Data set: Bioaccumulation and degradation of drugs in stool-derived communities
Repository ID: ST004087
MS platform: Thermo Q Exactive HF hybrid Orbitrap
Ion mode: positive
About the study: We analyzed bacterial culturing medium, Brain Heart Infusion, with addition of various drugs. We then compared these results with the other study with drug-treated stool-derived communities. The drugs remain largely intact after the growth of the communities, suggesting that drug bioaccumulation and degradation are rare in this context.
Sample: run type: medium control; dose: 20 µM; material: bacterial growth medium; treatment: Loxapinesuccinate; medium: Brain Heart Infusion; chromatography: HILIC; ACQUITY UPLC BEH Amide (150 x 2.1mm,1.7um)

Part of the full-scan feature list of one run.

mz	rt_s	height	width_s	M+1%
301.2487	124	4.4e5	2	-
171.1129	124	3.0e6	2	-
140.0707	124	2.8e6	3	8
174.1238	124	1.3e6	3	-
155.1180	124	1.2e6	2	-
282.1926	124	1.1e6	2	-
151.0867	124	1.1e6	3	-
359.2078	124	7.0e5	2	-
154.1088	124	5.9e5	2	-
172.1081	124	5.5e5	4	-
157.0972	124	4.5e5	3	-
243.0800	124	4.2e5	3	-
358.1432	124	3.7e5	4	-
102.0553	124	3.5e5	9	-
411.2241	124	3.4e5	4	-
352.1660	124	3.3e5	2	-
314.0919	125	3.8e6	2	14
377.1457	125	2.6e6	2	18
113.0712	125	1.9e6	3	-
210.1126	125	1.7e6	3	-
172.0969	125	1.2e6	2	-
239.0850	125	1.2e6	3	-
238.1187	125	9.3e5	2	-
270.2176	125	8.9e5	2	-
415.2917	125	8.7e5	5	21
414.2236	125	8.4e5	3	-
532.3140	125	7.8e5	2	30
106.0865	125	7.0e5	3	-
285.1555	125	6.8e5	2	-
708.4299	125	6.4e5	2	-
273.1445	125	5.8e5	3	-
150.0662	125	5.1e5	3	-
126.0915	125	5.1e5	2	-
408.2495	125	4.6e5	3	-
385.2085	125	4.5e5	4	-
366.2250	125	3.6e5	2	-
288.1012	125	3.4e5	2	-
273.1269	125	2.5e6	2	-
319.1655	125	1.4e6	3	16
143.1179	125	7.4e5	3	-
251.1391	125	6.6e5	4	-
355.1868	125	4.8e5	5	-
742.4501	125	3.7e5	2	-
388.2920	126	1.5e6	4	19
176.1282	126	1.2e6	2	-
252.1821	126	1.1e6	3	-
337.2236	126	8.7e5	3	-
147.0765	126	6.2e5	2	-
643.3824	126	5.4e5	2	-
459.2637	126	4.3e5	5	-
244.1291	126	3.9e5	3	-
241.1547	126	4.6e6	3	14
132.1132	126	4.4e6	2	-
485.3450	126	3.2e6	3	26
60.0450	126	2.1e6	9	-
199.1442	126	1.2e6	4	-
215.1391	126	1.2e6	3	-
159.1128	126	1.1e6	3	-
218.1387	126	6.7e5	2	-
214.1549	126	3.6e5	2	-
215.0849	126	3.5e5	3	-
269.0882	127	4.4e6	3	10
564.3509	127	3.3e6	2	23
234.1121	127	1.7e6	2	-
739.4137	127	1.2e6	2	-
449.2740	127	1.1e6	3	-
431.2324	127	7.9e5	7	-
247.1290	127	6.8e5	5	-
154.0976	127	6.3e5	2	-
280.1660	127	5.8e5	4	-
407.2389	127	3.2e6	4	30
231.1165	127	2.7e6	8	-
110.0715	127	2.4e6	2	-
503.1998	127	2.2e6	2	-
293.1724	127	1.6e6	2	-
443.2504	127	1.3e6	3	-
256.2021	127	1.2e6	2	-
213.0872	127	1.2e6	3	-
82.0536	127	1.0e6	2	-
673.3195	127	9.5e5	3	36
465.2475	127	6.2e5	2	-
81.0457	127	4.9e5	2	-
205.1085	127	4.9e5	2	-
134.1176	127	4.6e5	2	-
249.1602	127	3.9e5	7	-
245.1288	127	3.8e5	6	-
329.2267	127	1.7e6	7	-
562.3352	127	1.6e6	2	39
576.3499	127	1.2e6	2	-
150.0776	127	1.1e6	2	-
287.1712	127	1.1e6	2	-
282.1924	127	1.0e6	2	-
314.1789	127	7.5e5	3	-
261.1446	127	6.1e5	5	-
482.2973	127	4.7e5	2	-
267.1339	127	4.4e5	3	-
69.7058	127	4.4e5	4	-
429.2348	127	4.1e5	7	-
400.2919	127	4.0e5	8	-
156.8352	127	3.5e5	4	-
238.1915	128	2.6e6	3	17
169.0972	128	2.3e6	3	-
649.3319	128	1.4e6	4	-
694.4141	128	9.2e5	2	-
791.4167	128	7.1e5	3	-
282.1817	128	6.9e5	2	-
69.7046	128	6.6e5	4	-
233.1034	128	5.9e5	3	-
350.2071	128	5.8e5	4	-
387.2602	128	5.0e5	2	-
538.2748	128	4.3e5	2	-
665.3057	128	3.8e5	3	-
140.0898	128	3.9e6	2	-
357.2286	128	3.7e6	2	27
195.1606	128	3.1e6	2	-
344.1819	128	1.6e6	2	-
271.1893	128	7.2e5	3	-
137.0711	128	6.9e5	2	-
159.0918	128	5.9e5	2	-
589.3440	128	4.1e5	2	-
226.1185	128	4.0e5	3	-
210.1235	128	3.5e5	5	-
507.2569	128	3.5e5	2	-
304.1768	129	4.4e6	2	-
324.1456	129	3.5e6	2	-
224.1758	129	2.6e6	2	-
297.1268	129	2.4e6	2	-
528.2489	129	1.8e6	3	-
207.1130	129	9.6e5	3	-
754.4502	129	9.6e5	2	-
118.0977	129	7.4e5	2	-
67.5474	129	7.2e5	3	-
273.1449	129	6.4e5	3	-
364.2232	129	6.4e5	2	-
67.5485	129	5.6e5	3	-
172.0969	129	5.3e5	2	-
275.1058	129	4.8e5	2	-
266.1025	129	4.5e5	2	-
512.3442	129	3.8e5	2	-
183.1128	129	1.9e6	3	-
680.3986	129	7.1e5	3	-
273.2176	129	5.7e5	2	-
226.1073	129	3.7e5	3	-
650.3354	129	3.6e5	4	-
238.1552	129	3.5e5	6	-
294.1674	129	1.9e6	1	-
202.1551	129	1.2e6	2	-
335.0437	129	1.1e6	3	-
479.2868	129	8.8e5	2	-
346.1610	129	7.6e5	3	-
217.1546	129	7.5e5	5	-
214.1072	129	6.5e5	3	-
725.3986	130	3.7e6	2	45
235.0517	130	3.6e6	2	-
293.1722	130	2.9e6	2	-
257.1008	130	2.1e6	2	-
76.0762	130	1.2e6	3	-
549.3399	130	1.2e6	2	-
117.1025	130	1.1e6	3	-
374.2763	130	1.1e6	2	-
513.2684	130	1.0e6	2	-
550.3357	130	1.0e6	2	-
673.4032	130	8.8e5	2	-
207.1240	130	8.7e5	2	-
386.2761	130	7.8e5	5	-
273.0747	130	7.1e5	2	-
497.3450	130	6.0e5	3	-
253.1185	130	5.2e5	6	-
414.1872	130	4.5e5	4	-
329.0054	130	3.6e5	5	-
434.2486	130	3.4e5	4	-
524.3445	130	3.1e6	3	31
229.1548	130	2.1e6	3	-
581.3661	130	2.0e6	2	50
173.1285	130	1.4e6	3	-
158.0965	130	9.0e5	2	-
401.2758	130	7.4e5	3	-
447.2605	130	6.9e5	8	-
425.2757	130	5.6e5	2	-
271.1402	130	5.1e5	4	-
507.2090	130	4.8e5	5	-
122.8197	130	4.6e5	2	-
255.1337	130	4.2e5	3	-
546.3274	130	3.8e5	3	-
122.8224	130	3.4e5	2	-
631.3200	131	2.7e6	2	42
386.1686	131	2.2e6	2	-
282.1562	131	1.8e6	2	-
399.2598	131	1.6e6	5	23
657.3971	131	1.4e6	3	37
326.1711	131	1.4e6	6	16
126.0664	131	1.3e6	3	-
422.2401	131	1.1e6	3	-
602.3664	131	8.9e5	3	-
790.4131	131	8.4e5	7	-
732.4653	131	8.2e5	2	-
616.3823	131	6.3e5	2	-
498.3288	131	5.9e5	2	-
171.1129	131	4.5e5	3	-
553.2988	131	4.5e5	4	-
267.1162	131	4.1e5	2	-
728.4339	131	3.9e5	2	-
276.1708	131	4.9e6	2	13
393.2358	131	3.5e6	2	23
638.3874	131	2.7e6	2	32
221.1034	131	2.5e6	3	-
305.1499	131	1.4e6	2	-
433.2450	131	1.2e6	3	-
225.1599	131	1.1e6	2	-
315.1915	131	9.9e5	2	-
413.2755	131	9.7e5	5	-
399.2728	131	9.0e5	2	-
724.4005	131	6.3e5	2	-
60.5460	131	6.2e5	3	-
289.2237	131	5.8e5	2	-
799.5077	131	5.6e5	2	-
243.1834	131	5.4e5	3	-
415.2193	131	5.1e5	4	-
314.1495	131	5.0e5	3	-
253.1543	131	4.8e5	4	-
170.0812	131	4.6e5	3	-
60.5469	131	4.4e5	2	-
336.1381	131	4.2e5	3	-
119.0898	131	4.1e5	8	-
445.3020	131	4.1e5	3	-
220.1083	131	3.7e5	5	-
455.2616	131	3.4e6	2	23
360.1949	131	3.2e6	7	24
207.0877	131	3.1e6	2	-
303.1061	131	2.6e6	2	-
548.2578	131	1.3e6	2	-
259.1653	131	1.2e6	2	-
618.3611	131	9.1e5	3	-
414.2350	131	8.6e5	2	-
321.1449	131	7.9e5	2	-
349.1759	131	5.7e5	2	-
519.2929	131	5.6e5	2	-
210.1353	131	5.4e5	2	-
477.2712	131	5.3e5	5	50
104.0709	131	4.9e5	6	-
219.1240	131	4.9e5	2	-
62.0357	131	4.8e5	2	-
172.9565	131	4.8e5	5	-
419.1901	131	4.3e5	2	-
436.2193	131	4.2e5	2	-
429.2708	131	3.3e5	3	-
115.0868	132	3.8e6	2	-
229.0641	132	3.5e6	2	9
185.1285	132	2.4e6	3	9
153.0540	132	2.2e6	2	-
376.1605	132	2.0e6	2	21
258.1086	132	1.8e6	2	-
271.1653	132	1.5e6	2	-
210.1601	132	1.5e6	2	-
461.3336	132	1.4e6	2	31
181.0972	132	1.2e6	4	-
378.1658	132	1.2e6	3	-
355.1613	132	9.3e5	2	-
428.2504	132	8.8e5	3	-
351.2023	132	7.8e5	2	-
182.0812	132	7.7e5	3	-
170.0925	132	7.1e5	2	-
99.3006	132	6.8e5	3	-
240.1230	132	6.7e5	3	-
441.2232	132	6.6e5	5	-
135.0303	132	6.2e5	2	-
441.2465	132	5.9e5	1	-
317.1709	132	5.2e5	2	-
720.3814	132	5.0e5	2	-
99.3027	132	4.7e5	2	-
332.1816	132	4.4e5	5	-
314.2075	132	4.1e5	2	-
339.1663	132	3.5e5	3	-
251.1139	132	3.3e6	2	-
239.1390	132	2.1e6	2	-
604.3455	132	1.8e6	2	37
240.1706	132	1.6e6	2	-
209.1286	132	1.6e6	4	-
268.1040	132	1.4e6	2	-
236.1758	132	1.3e6	2	-
225.0871	132	1.2e6	2	-
335.1459	132	1.1e6	2	-
346.2339	132	1.1e6	4	-
258.1337	132	1.1e6	2	-
88.0761	132	1.1e6	3	-
547.2976	132	9.2e5	3	-
279.1009	132	7.8e5	2	-
185.0921	132	7.4e5	2	-
259.1289	132	7.4e5	2	-
302.1710	132	7.3e5	3	-
150.0584	132	7.1e5	24	-
232.1290	132	6.8e5	3	-
145.1336	132	6.3e5	2	-
379.1972	132	5.6e5	2	-
190.1074	132	4.7e5	2	-
255.0800	132	3.9e5	2	-
228.1346	132	3.8e5	5	-
689.4349	133	2.8e6	3	37
404.1331	133	2.7e6	2	-
358.1428	133	2.3e6	4	16
235.0747	133	2.1e6	2	-
140.0819	133	1.0e6	2	-
429.2347	133	9.7e5	2	-
484.3132	133	9.4e5	3	-
232.1677	133	8.6e5	4	-
123.0555	133	6.5e5	5	-
199.1079	133	5.8e5	3	-
250.1188	133	5.8e5	3	-
183.0764	133	5.1e5	2	-
132.5722	133	4.9e5	2	-
653.3391	133	4.6e5	3	47
368.2182	133	4.2e5	5	-
373.2449	133	3.9e5	5	-
273.1560	133	3.9e5	2	-
322.1395	133	3.8e5	3	-
243.1341	133	3.7e5	5	-
171.0766	133	3.4e5	3	-
86.0968	133	4.1e6	8	7
344.1816	133	2.6e6	2	16
345.2213	133	1.6e6	2	60
225.1235	133	1.4e6	3	-
203.1293	133	1.2e6	2	-
317.1820	133	9.6e5	3	-
279.6679	133	6.5e5	2	-
193.0972	133	6.3e5	2	-
189.1234	133	4.5e5	4	-
265.6529	133	4.2e5	1	-
291.1340	133	3.9e5	3	-
419.2323	134	2.0e6	2	26
338.1824	134	1.9e6	2	18
233.1035	134	1.9e6	2	-
162.0762	134	7.6e5	3	-
228.1231	134	6.4e5	2	-
343.1880	134	2.8e6	2	21
717.0614	134	1.2e6	3	-
329.1498	134	1.1e6	2	-
474.2352	134	8.8e5	2	-
338.0503	134	4.7e5	2	-
499.0578	134	3.9e5	2	-
713.0674	134	3.1e6	3	9
711.0706	134	2.4e6	3	-
709.0732	134	1.3e6	2	-
719.0581	134	6.4e5	2	-
340.0475	134	4.8e5	2	-
226.1184	134	4.1e5	3	-
334.1400	134	4.1e5	2	-
63.7898	134	3.6e5	2	-
132.0657	135	2.8e6	3	-
160.1081	135	2.6e6	2	-
247.1079	135	2.5e6	2	-
146.0812	135	1.8e6	3	-
185.0557	135	1.2e6	2	-
279.0978	135	1.1e6	3	-
229.0833	135	6.5e5	2	-
445.3021	135	4.1e5	2	-
496.2758	135	3.5e5	3	-
174.0762	135	3.4e5	3	-
202.0824	135	2.8e6	2	-
490.2762	135	1.2e6	4	-
157.1085	135	1.2e6	2	-
375.1916	135	1.2e6	2	-
63.7905	135	1.1e6	2	-
336.1920	135	1.1e6	6	-
332.1277	135	7.2e5	2	-
253.0302	135	6.8e5	2	-
273.1918	136	2.6e6	2	-
159.1241	136	1.1e6	2	-
371.1929	136	8.4e5	2	-
257.1499	136	5.8e5	4	-
223.1076	136	5.8e5	2	-
86.9090	136	5.6e5	2	-
130.0501	136	5.4e5	4	-
194.1290	136	5.3e5	2	-
237.1348	136	5.3e5	2	-
256.1297	136	4.8e5	2	-
354.1451	136	4.3e5	2	-
321.1560	136	4.3e5	2	-
229.0642	136	4.1e6	2	-
216.0979	136	3.7e6	3	-
141.1023	136	3.5e6	2	-
227.1392	136	2.6e6	3	16
408.2243	136	2.2e6	2	-
210.1007	136	1.8e6	2	-
196.0969	136	1.7e6	2	-
287.1716	136	1.4e6	3	-
199.0715	136	1.2e6	4	-
84.9117	136	1.0e6	2	-
235.1440	136	8.3e5	2	-
427.2074	136	5.6e5	2	-
213.1598	136	5.3e5	2	-
288.1558	136	5.2e5	2	-
698.3872	136	4.2e5	2	-
260.1430	136	3.7e6	2	-
84.0812	136	3.4e6	2	-
477.2377	136	2.0e6	3	-
215.1390	136	1.5e6	2	-
201.1236	136	5.0e5	2	-
499.1990	137	2.9e6	3	-
132.0809	137	1.6e6	2	-
77.0394	137	1.5e6	2	-
